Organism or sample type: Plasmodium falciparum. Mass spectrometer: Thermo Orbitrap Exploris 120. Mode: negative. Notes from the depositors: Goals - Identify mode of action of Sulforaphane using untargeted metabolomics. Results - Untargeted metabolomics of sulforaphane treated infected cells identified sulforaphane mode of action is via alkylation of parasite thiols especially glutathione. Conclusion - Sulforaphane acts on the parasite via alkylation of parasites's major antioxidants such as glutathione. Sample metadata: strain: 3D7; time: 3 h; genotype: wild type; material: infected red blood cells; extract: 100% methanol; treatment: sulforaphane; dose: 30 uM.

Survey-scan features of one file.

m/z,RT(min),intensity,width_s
214.833,5.51,9.8e4,23
212.835,5.54,9.3e4,26
199.145,5.54,7.5e4,83
255.224,5.57,8.9e4,133
222.085,5.57,7.5e4,34
307.211,5.60,1.7e5,56
108.996,5.60,1.3e5,65
283.256,5.60,9.6e4,11
209.155,5.60,7.0e4,36
725.493,5.63,7.2e4,26
76.970,5.64,1.1e5,46
133.087,5.66,1.9e5,9
405.263,5.66,6.7e4,31
121.029,5.69,4.8e5,15
228.205,5.69,4.7e5,70
125.899,5.69,1.3e5,24
262.145,5.69,9.0e4,35
118.904,5.69,6.6e4,15
75.010,5.70,2.0e5,22
404.761,5.70,1.0e5,32
75.011,5.70,9.9e4,15
293.165,5.70,7.4e4,22
93.020,5.70,6.8e4,14
75.012,5.72,7.4e4,24
233.155,5.73,7.0e4,15
205.160,5.75,3.9e5,56
75.010,5.75,2.1e5,16
293.186,5.75,8.9e4,6
250.145,5.75,8.1e4,52
277.194,5.77,7.7e4,13
240.059,5.77,6.7e4,57
393.263,5.77,6.5e4,21
91.030,5.78,3.9e5,41
371.066,5.78,8.9e4,20
802.581,5.78,6.7e4,13
462.246,5.80,1.1e5,39
144.965,5.81,2.5e5,77
236.125,5.81,7.7e4,45
99.009,5.81,7.0e4,32
435.227,5.83,1.4e5,34
283.256,5.83,8.2e4,11
135.971,5.84,2.9e5,24
421.227,5.84,1.6e5,47
319.231,5.86,3.1e5,80
293.165,5.86,9.4e4,33
329.288,5.86,7.4e4,35
691.458,5.87,1.6e5,36
220.147,5.87,1.5e5,45
392.761,5.87,1.3e5,28
175.098,5.87,1.2e5,21
235.121,5.89,5.1e5,60
393.769,5.89,3.3e5,15
328.155,5.89,1.8e5,46
230.155,5.89,1.0e5,51
88.040,5.89,7.6e4,8
199.134,5.89,7.1e4,34
705.473,5.89,6.6e4,33
381.203,5.90,5.8e5,54
239.140,5.90,5.6e5,52
207.012,5.90,2.2e5,14
571.368,5.90,1.2e5,35
496.307,5.90,9.8e4,54
235.134,5.90,7.3e4,43
593.355,5.90,6.9e4,63
221.155,5.92,6.7e5,65
221.082,5.92,4.5e5,59
309.170,5.92,1.8e5,54
189.132,5.92,1.2e5,42
661.395,5.92,9.4e4,32
225.124,5.92,8.8e4,127
496.326,5.92,7.5e4,18
391.297,5.93,1.5e5,38
394.270,5.93,1.2e5,42
585.383,5.93,7.7e4,43
390.273,5.93,7.4e4,45
285.134,5.95,1.4e5,49
177.092,5.95,8.5e4,5
93.020,5.95,7.7e4,9
292.192,5.96,1.2e5,40
418.187,5.96,9.2e4,17
261.113,5.96,8.6e4,31
138.020,5.96,7.5e4,36
87.617,5.98,2.8e5,25
389.270,5.98,2.3e5,77
886.554,5.98,1.7e5,54
725.494,5.98,7.9e4,14
251.096,5.98,7.3e4,48
291.164,5.98,6.8e4,11
801.577,5.99,2.2e5,18
782.498,5.99,1.6e5,46
862.554,6.01,5.7e5,64
849.552,6.01,2.4e5,28
279.191,6.01,1.1e5,10
888.569,6.01,9.7e4,19
309.175,6.01,8.3e4,21
235.170,6.01,7.0e4,15
495.323,6.02,1.8e5,51
748.527,6.02,1.6e5,21
809.574,6.02,1.1e5,17
277.174,6.02,8.8e4,50
806.498,6.02,7.0e4,46
812.545,6.04,6.4e5,37
132.992,6.04,1.7e5,20
275.093,6.04,1.1e5,19
361.260,6.04,1.1e5,27
884.538,6.04,8.0e4,46
94.402,6.04,6.9e4,16
306.219,6.05,5.1e5,77
808.514,6.05,4.6e5,48
844.572,6.05,4.3e5,15
885.550,6.05,3.3e5,58
327.181,6.05,3.1e5,28
774.528,6.05,2.8e5,25
839.565,6.05,2.5e5,31
793.608,6.05,2.0e5,15
111.000,6.05,1.8e5,105
793.542,6.05,1.5e5,18
95.953,6.05,1.4e5,53
816.540,6.05,1.4e5,10
180.034,6.05,1.3e5,12
71.014,6.05,1.3e5,64
311.169,6.05,1.1e5,37
889.701,6.05,1.1e5,15
93.021,6.05,1.1e5,10
829.608,6.05,9.3e4,12
461.160,6.05,9.1e4,30
763.513,6.05,8.1e4,15
625.418,6.05,7.4e4,37
276.197,6.05,7.2e4,15
888.690,6.05,6.9e4,14
741.527,6.07,4.0e5,17
265.148,6.07,3.6e5,60
806.556,6.07,3.2e5,21
239.092,6.07,1.8e5,26
868.572,6.07,1.7e5,15
203.869,6.07,1.6e5,13
773.535,6.07,1.6e5,13
727.584,6.07,1.5e5,11
777.578,6.07,1.5e5,13
769.623,6.07,1.2e5,12
382.206,6.07,1.1e5,46
872.603,6.07,1.0e5,17
87.393,6.07,1.0e5,33
88.285,6.07,9.4e4,13
320.235,6.07,9.2e4,26
317.139,6.07,9.1e4,8
90.060,6.07,8.7e4,38
183.992,6.07,7.9e4,23
834.530,6.08,6.9e5,56
784.514,6.08,5.7e5,42
87.617,6.08,3.0e5,9
808.571,6.08,2.8e5,17
196.984,6.08,2.0e5,49
94.290,6.08,1.9e5,17
778.578,6.08,1.8e5,22
911.566,6.08,1.6e5,29
87.729,6.08,1.2e5,24
836.598,6.08,1.1e5,12
772.514,6.08,7.3e4,10
746.562,6.10,5.3e5,22
838.561,6.10,4.9e5,21
79.615,6.10,3.0e5,19
859.535,6.10,2.6e5,43
367.224,6.10,2.5e5,57
842.556,6.10,2.5e5,15
819.624,6.10,2.3e5,13
758.498,6.10,2.1e5,35
845.575,6.10,2.1e5,15
833.519,6.10,1.7e5,57
91.287,6.10,1.6e5,20
199.007,6.10,1.5e5,9
671.466,6.10,1.4e5,11
766.576,6.10,1.2e5,13
260.129,6.10,1.2e5,6
236.129,6.10,1.0e5,32
697.482,6.10,9.9e4,10
97.187,6.10,8.5e4,12
116.072,6.10,6.7e4,4
116.934,6.11,7.3e5,32
749.547,6.11,3.8e5,9
792.538,6.11,3.6e5,24
699.497,6.11,3.6e5,20
809.518,6.11,2.5e5,47
84.841,6.11,2.5e5,10
887.566,6.11,1.9e5,21
145.087,6.11,1.5e5,6
728.597,6.11,1.5e5,12
722.514,6.11,1.5e5,6
807.559,6.11,1.5e5,14
205.867,6.11,1.4e5,19
883.535,6.11,1.3e5,65
850.554,6.11,1.2e5,25
103.999,6.11,9.8e4,57
687.497,6.11,9.8e4,12
107.934,6.11,9.0e4,15
311.223,6.11,8.8e4,93
701.513,6.13,7.5e5,15
823.591,6.13,6.8e5,15
871.655,6.13,5.1e5,15
845.640,6.13,3.6e5,13
